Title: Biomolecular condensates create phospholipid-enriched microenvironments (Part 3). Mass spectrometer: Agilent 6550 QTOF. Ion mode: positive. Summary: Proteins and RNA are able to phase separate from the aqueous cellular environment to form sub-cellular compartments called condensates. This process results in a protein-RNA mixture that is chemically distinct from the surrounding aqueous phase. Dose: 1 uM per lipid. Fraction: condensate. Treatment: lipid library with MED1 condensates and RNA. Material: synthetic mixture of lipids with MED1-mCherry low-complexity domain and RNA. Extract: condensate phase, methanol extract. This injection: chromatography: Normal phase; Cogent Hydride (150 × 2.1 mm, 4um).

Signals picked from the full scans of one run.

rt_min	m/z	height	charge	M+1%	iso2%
9.20	323.184	1.6e4	-	-	-
9.20	239.126	1.3e4	-	-	-
9.20	271.191	1.2e4	-	-	-
9.20	299.223	1.2e4	-	-	-
9.20	328.212	1.1e4	-	-	-
9.20	299.257	1.1e4	-	-	-
9.20	641.108	1.1e4	-	-	-
9.20	211.132	9.1e3	-	-	-
9.20	358.222	8.6e3	-	-	-
9.20	341.269	8.1e3	-	-	-
9.20	386.254	7.9e3	-	-	-
9.20	147.077	7.7e3	-	-	-
9.20	305.271	7.3e3	-	-	-
9.20	337.211	6.6e3	-	-	-
9.20	254.145	6.4e3	-	-	-
9.20	201.113	6.3e3	-	-	-
9.20	233.190	6.2e3	-	-	-
9.20	343.230	6.2e3	-	-	-
9.20	278.259	6.1e3	-	-	-
9.20	336.327	5.7e3	-	-	-
9.20	261.165	5.6e3	-	-	-
9.20	370.333	5.4e3	-	-	-
9.20	583.415	5.3e3	-	-	-
9.20	369.336	5.1e3	-	-	-
9.20	240.162	5.1e3	-	-	-
9.20	298.277	5.0e3	-	-	-
9.20	207.173	4.9e3	-	-	-
9.20	308.220	4.7e3	-	-	-
9.20	395.260	4.7e3	-	-	-
9.20	179.142	4.4e3	-	-	-
9.22	150.076	2.3e4	-	-	-
9.22	371.000	2.0e4	-	-	-
9.22	89.070	1.8e4	-	-	-
9.22	792.628	1.5e4	1	61	-
9.22	538.351	1.3e4	-	-	-
9.22	371.317	1.2e4	-	-	-
9.22	719.010	1.1e4	-	-	-
9.22	253.178	1.1e4	-	-	-
9.22	279.268	9.5e3	-	-	-
9.22	308.186	8.4e3	-	-	-
9.22	185.123	8.3e3	-	-	-
9.22	259.158	8.0e3	-	-	-
9.22	426.288	7.7e3	-	-	-
9.22	263.124	7.7e3	-	-	-
9.22	286.239	7.7e3	-	-	-
9.22	212.167	7.5e3	-	-	-
9.22	593.489	6.9e3	-	-	-
9.22	256.193	6.8e3	-	-	-
9.22	412.274	6.8e3	-	-	-
9.22	275.124	6.4e3	-	-	-
9.22	244.192	6.1e3	-	-	-
9.22	194.154	5.2e3	-	-	-
9.22	214.146	5.2e3	-	-	-
9.22	369.302	5.0e3	-	-	-
9.22	100.075	4.8e3	-	-	-
9.24	368.254	1.6e4	-	-	-
9.24	86.060	1.6e4	-	-	-
9.24	283.225	1.6e4	-	-	-
9.24	102.091	1.6e4	-	-	-
9.24	278.182	1.3e4	-	-	-
9.24	215.128	1.1e4	-	-	-
9.24	269.173	1.1e4	-	-	-
9.24	394.259	9.9e3	-	-	-
9.24	922.010	9.2e3	-	-	-
9.24	230.175	8.7e3	-	-	-
9.24	249.073	8.3e3	-	-	-
9.24	459.270	7.9e3	-	-	-
9.24	281.210	7.5e3	-	-	-
9.24	281.175	7.4e3	-	-	-
9.24	309.279	6.6e3	-	-	-
9.24	97.073	6.5e3	-	-	-
9.24	242.177	6.3e3	-	-	-
9.24	835.587	6.0e3	-	-	-
9.24	207.133	5.7e3	-	-	-
9.24	242.217	5.5e3	-	-	-
9.24	247.205	5.3e3	-	-	-
9.24	247.169	4.9e3	-	-	-
9.24	175.110	4.8e3	-	-	-
9.25	173.092	4.2e4	-	-	-
9.25	131.081	3.7e4	-	-	-
9.25	318.301	3.6e4	-	-	-
9.25	547.519	3.2e4	1	37	-
9.25	177.088	3.1e4	-	-	-
9.25	383.254	3.0e4	1	32	-
9.25	369.241	2.3e4	-	-	-
9.25	114.055	2.3e4	-	-	-
9.25	338.342	2.3e4	-	-	-
9.25	72.044	2.2e4	-	-	-
9.25	249.221	2.0e4	-	-	-
9.25	210.131	1.9e4	-	-	-
9.25	335.330	1.9e4	-	-	-
9.25	130.050	1.7e4	-	-	-
9.25	425.288	1.6e4	-	-	-
9.25	313.236	1.5e4	-	-	-
9.25	236.165	1.4e4	-	-	-
9.25	319.299	1.2e4	-	-	-
9.25	153.063	1.1e4	-	-	-
9.25	145.097	1.1e4	-	-	-
9.25	274.104	1.0e4	-	-	-
9.25	473.265	9.8e3	-	-	-
